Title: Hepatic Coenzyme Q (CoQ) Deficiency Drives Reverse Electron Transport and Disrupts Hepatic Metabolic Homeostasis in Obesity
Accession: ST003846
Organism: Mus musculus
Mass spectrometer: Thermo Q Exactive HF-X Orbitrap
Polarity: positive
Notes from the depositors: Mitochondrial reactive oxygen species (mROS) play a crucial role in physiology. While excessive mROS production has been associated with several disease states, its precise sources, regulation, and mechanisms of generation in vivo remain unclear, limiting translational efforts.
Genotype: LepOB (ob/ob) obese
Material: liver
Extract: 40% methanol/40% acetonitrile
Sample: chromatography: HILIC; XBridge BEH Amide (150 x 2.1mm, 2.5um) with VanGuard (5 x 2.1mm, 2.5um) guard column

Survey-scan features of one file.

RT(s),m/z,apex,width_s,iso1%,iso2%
547,284.134,1.6e4,31,-,-
547,199.108,1.5e4,8,-,-
547,310.132,1.4e4,21,-,-
547,101.060,1.4e4,31,-,-
547,146.081,1.3e4,20,-,-
548,226.116,9.1e4,9,-,-
548,354.139,5.5e4,15,-,-
548,204.134,5.0e4,7,-,-
548,283.045,2.4e4,23,-,-
548,90.056,2.3e4,28,-,-
548,129.066,2.0e4,31,-,-
548,282.048,1.8e4,23,-,-
548,141.066,1.5e4,42,-,-
548,280.092,1.5e4,25,-,-
548,142.087,1.4e4,18,-,-
548,98.061,1.4e4,15,-,-
549,253.008,1.6e5,6,-,-
549,274.990,1.0e5,6,-,-
549,116.011,6.8e4,6,-,-
549,231.027,5.8e4,6,-,-
549,240.171,2.7e4,16,-,-
549,345.127,2.1e4,9,-,-
549,403.151,1.8e4,34,-,-
549,303.087,1.8e4,62,-,-
549,133.076,1.7e4,63,-,-
551,184.074,7.9e4,9,-,-
551,164.921,5.6e4,11,-,-
551,195.006,5.1e4,7,-,-
551,296.972,3.5e4,7,-,-
551,115.039,2.5e4,7,-,-
551,120.966,2.0e4,7,-,-
551,213.098,1.8e4,21,-,-
551,86.097,1.4e4,20,-,-
552,213.016,1.4e5,6,-,-
552,369.007,1.2e5,6,-,-
552,390.989,5.6e4,6,-,-
554,192.040,9.8e4,7,-,-
554,248.035,3.8e4,6,-,-
554,72.082,3.8e4,9,-,-
555,310.176,2.2e4,10,-,-
